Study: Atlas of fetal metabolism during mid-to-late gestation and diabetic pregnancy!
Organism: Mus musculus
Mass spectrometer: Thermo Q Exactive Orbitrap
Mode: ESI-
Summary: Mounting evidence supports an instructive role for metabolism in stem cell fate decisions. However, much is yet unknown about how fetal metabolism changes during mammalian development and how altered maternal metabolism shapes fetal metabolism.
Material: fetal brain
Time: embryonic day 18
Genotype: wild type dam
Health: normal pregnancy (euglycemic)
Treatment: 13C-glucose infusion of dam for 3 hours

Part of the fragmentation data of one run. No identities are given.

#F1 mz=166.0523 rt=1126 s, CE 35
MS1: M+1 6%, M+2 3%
strong (>30%): 166.0523 79.9555 122.9656
medium (5-30%): 140.9761 68.9940 60.9914
weak (<5%): 80.9634 56.9940 122.0310 96.9866 150.1162

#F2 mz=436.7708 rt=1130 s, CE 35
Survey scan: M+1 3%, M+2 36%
strong (>30%): 236.8593
weak (<5%): 254.8691 72.9680 130.9368 236.9012

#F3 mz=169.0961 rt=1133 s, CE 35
strong (>30%): 169.0963
medium (5-30%): 125.0956 142.1216 82.9439 71.0121 60.9211 57.0249

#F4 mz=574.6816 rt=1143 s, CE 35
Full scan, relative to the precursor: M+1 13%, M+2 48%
strong (>30%): 236.8593
medium (5-30%): 374.7707 60.9915
weak (<5%): 326.2226 473.7042 299.0997 218.8013

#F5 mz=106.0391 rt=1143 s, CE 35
strong (>30%): 106.0391 91.2419
medium (5-30%): 85.4687 65.8257 50.2133

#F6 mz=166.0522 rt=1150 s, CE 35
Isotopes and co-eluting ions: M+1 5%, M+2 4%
strong (>30%): 166.0522 79.9555
medium (5-30%): 68.9940
weak (<5%): 122.9654 80.9633 140.9761 60.9914 122.0307 108.8997

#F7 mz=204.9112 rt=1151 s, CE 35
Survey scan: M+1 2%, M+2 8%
strong (>30%): 204.9113 56.9941
medium (5-30%): 114.9630 59.9835 72.9679 120.9705
weak (<5%): 54.0334 181.8786 176.9508

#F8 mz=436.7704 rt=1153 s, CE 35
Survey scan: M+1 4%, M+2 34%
strong (>30%): 236.8593
weak (<5%): 72.9679 254.8706

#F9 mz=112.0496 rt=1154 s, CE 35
strong (>30%): 112.0497 68.9940
medium (5-30%): 99.8295 65.4766 86.2287
weak (<5%): 72.7196 58.9356

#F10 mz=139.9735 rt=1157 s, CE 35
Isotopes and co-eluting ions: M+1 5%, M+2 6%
strong (>30%): 95.9838 60.9914
medium (5-30%): 72.9680 78.9571 74.9920 56.9942
weak (<5%): 109.8532

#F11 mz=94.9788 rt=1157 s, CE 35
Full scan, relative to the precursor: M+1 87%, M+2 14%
strong (>30%): 76.9682 94.9787
weak (<5%): 58.9702

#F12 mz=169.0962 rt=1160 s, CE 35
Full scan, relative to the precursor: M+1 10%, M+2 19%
strong (>30%): 169.0965
medium (5-30%): 125.0952 71.0123 142.1217 72.9740 84.0197 58.0283 60.9890

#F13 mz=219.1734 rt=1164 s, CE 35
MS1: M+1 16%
strong (>30%): 219.1736
weak (<5%): 60.9914 156.9115

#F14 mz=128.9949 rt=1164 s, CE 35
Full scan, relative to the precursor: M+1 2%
strong (>30%): 128.9949 68.9940 58.9922
medium (5-30%): 85.0277
weak (<5%): 62.9843 74.9707

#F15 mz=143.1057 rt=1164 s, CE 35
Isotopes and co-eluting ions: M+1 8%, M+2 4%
strong (>30%): 143.1056
medium (5-30%): 78.9981 99.9237 99.0432
weak (<5%): 73.0276 128.9637 125.0592

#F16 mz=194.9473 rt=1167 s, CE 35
strong (>30%): 94.9911
medium (5-30%): 150.9452 176.8924
weak (<5%): 59.9583 55.9753

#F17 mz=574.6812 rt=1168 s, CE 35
strong (>30%): 236.8593
medium (5-30%): 374.7713 60.9915 254.8704
weak (<5%): 301.9424 115.9806 67.0497

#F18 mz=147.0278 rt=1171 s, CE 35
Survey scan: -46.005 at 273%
strong (>30%): 147.0272 87.0071 109.0063 50.9502 63.0440 51.0501

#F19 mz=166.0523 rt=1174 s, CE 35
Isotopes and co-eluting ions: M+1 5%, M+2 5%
strong (>30%): 166.0522 79.9555
medium (5-30%): 68.9940
weak (<5%): 80.9634 122.0309 122.9662 79.9353

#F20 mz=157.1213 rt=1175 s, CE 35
strong (>30%): 157.1215 74.9921
medium (5-30%): 75.9929 90.9695
weak (<5%): 60.9915 113.0586 56.9942 133.0184 138.9389 132.9346 57.9226

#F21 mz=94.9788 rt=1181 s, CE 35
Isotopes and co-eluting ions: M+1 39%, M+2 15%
strong (>30%): 76.9682 94.9787
weak (<5%): 58.9703

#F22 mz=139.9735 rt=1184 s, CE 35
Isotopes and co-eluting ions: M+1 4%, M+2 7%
strong (>30%): 95.9838 60.9914 78.9572 74.9920
medium (5-30%): 72.9680 64.9301

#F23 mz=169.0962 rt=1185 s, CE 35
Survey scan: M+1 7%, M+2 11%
strong (>30%): 169.0961
medium (5-30%): 125.0954 71.0122
weak (<5%): 88.9061

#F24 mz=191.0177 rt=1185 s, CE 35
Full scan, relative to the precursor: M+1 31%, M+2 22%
strong (>30%): 78.9573 111.0071 87.0070
medium (5-30%): 85.0279 71.0126 59.0317

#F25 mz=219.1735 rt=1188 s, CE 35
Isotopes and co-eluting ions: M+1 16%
strong (>30%): 219.1736
weak (<5%): 60.9913

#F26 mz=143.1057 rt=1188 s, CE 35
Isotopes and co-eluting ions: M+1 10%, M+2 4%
strong (>30%): 143.1056
medium (5-30%): 99.9240 78.9984
weak (<5%): 135.9856 74.0605

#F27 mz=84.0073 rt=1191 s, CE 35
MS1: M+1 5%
strong (>30%): 79.9431 75.5346 58.6058 79.5617 80.9654 56.5124 54.1118

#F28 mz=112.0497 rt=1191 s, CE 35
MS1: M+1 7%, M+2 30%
strong (>30%): 112.0497 68.9940
medium (5-30%): 93.9239 97.8734
weak (<5%): 52.9688

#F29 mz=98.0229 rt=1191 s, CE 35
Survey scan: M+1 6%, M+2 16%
strong (>30%): 98.0228
medium (5-30%): 68.9940 60.9914
weak (<5%): 70.0279 83.9309 50.0149

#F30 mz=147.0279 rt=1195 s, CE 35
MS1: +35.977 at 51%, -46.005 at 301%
strong (>30%): 147.0272 85.0279 87.0072 56.9937

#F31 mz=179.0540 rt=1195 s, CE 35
strong (>30%): 94.9913 179.0543 87.0070 108.9322 161.0436
medium (5-30%): 99.0070 90.9218 78.9573 120.9703 134.9716 111.0500

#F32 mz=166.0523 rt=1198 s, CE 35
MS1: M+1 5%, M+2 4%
strong (>30%): 166.0522 79.9555
medium (5-30%): 68.9940
weak (<5%): 80.9634 122.9656 140.9761 60.9914

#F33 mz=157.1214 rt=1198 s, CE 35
strong (>30%): 157.1215 74.9920 90.9695
medium (5-30%): 75.9927 113.0589
weak (<5%): 130.0386 53.0256

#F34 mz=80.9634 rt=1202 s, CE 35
strong (>30%): 80.9634
weak (<5%): 72.5496 78.7453 51.4104 53.3225 68.1128

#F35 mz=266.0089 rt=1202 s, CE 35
strong (>30%): 166.0522
weak (<5%): 261.8683 220.7642 91.0999 156.2038 64.9028

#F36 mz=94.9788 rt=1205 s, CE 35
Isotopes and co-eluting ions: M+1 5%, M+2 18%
strong (>30%): 76.9682 94.9788
weak (<5%): 58.9702

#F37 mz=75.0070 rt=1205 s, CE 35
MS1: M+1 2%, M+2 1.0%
strong (>30%): 75.0070
weak (<5%): 57.1803 54.7245

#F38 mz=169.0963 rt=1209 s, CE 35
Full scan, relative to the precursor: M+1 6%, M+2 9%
strong (>30%): 169.0961
medium (5-30%): 125.0954 71.0121 142.1220
weak (<5%): 82.0285 125.0255 63.9285 145.8657

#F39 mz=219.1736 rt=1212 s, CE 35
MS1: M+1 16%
strong (>30%): 219.1736
weak (<5%): 78.9573

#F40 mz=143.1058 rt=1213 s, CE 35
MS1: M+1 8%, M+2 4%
strong (>30%): 143.1057
medium (5-30%): 99.9237 76.9896
weak (<5%): 99.0433 78.9983

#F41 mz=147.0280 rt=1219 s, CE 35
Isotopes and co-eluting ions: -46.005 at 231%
strong (>30%): 87.0068 147.0276 85.0274

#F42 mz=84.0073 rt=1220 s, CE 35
strong (>30%): 55.2652 80.1088 59.8860

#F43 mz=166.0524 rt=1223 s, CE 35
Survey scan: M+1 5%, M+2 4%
strong (>30%): 166.0523 79.9555
medium (5-30%): 68.9940
weak (<5%): 122.9656 80.9633 140.9758 60.9914 56.9941

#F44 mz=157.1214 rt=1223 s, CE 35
strong (>30%): 90.9695 157.1214
medium (5-30%): 74.9920
weak (<5%): 113.0587 75.9928 78.9571 133.0166 90.9939 137.0470 90.9477 154.9579 114.0710 138.9697 120.1312 55.9744

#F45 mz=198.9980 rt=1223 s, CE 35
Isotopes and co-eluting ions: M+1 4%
strong (>30%): 128.9948
medium (5-30%): 68.9940 58.9922 146.9851 154.9580 78.9571
weak (<5%): 176.9402 172.9746 132.9823 60.9914 90.9697 99.1304 74.9924 97.1032

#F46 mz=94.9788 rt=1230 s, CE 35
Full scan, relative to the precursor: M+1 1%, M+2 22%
strong (>30%): 76.9682 94.9788
weak (<5%): 58.9703 76.9885

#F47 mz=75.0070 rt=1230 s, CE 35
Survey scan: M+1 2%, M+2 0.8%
strong (>30%): 75.0070
medium (5-30%): 72.9913
weak (<5%): 58.0598 68.3339 53.7561 55.6056

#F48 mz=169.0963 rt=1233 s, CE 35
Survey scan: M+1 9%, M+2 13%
strong (>30%): 169.0962
medium (5-30%): 125.0955 71.0124 142.1221 140.0712 94.9914
weak (<5%): 136.9166 90.8981

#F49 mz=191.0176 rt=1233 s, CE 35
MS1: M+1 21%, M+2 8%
strong (>30%): 111.0071 87.0070 164.9373 168.9592
medium (5-30%): 85.0279 146.0999

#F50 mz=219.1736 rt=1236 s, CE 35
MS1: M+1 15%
strong (>30%): 219.1736
weak (<5%): 78.9573

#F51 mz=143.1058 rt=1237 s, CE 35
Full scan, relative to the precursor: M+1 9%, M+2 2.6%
strong (>30%): 143.1056
medium (5-30%): 76.9896 99.9240 99.0430
weak (<5%): 78.9982 83.0481
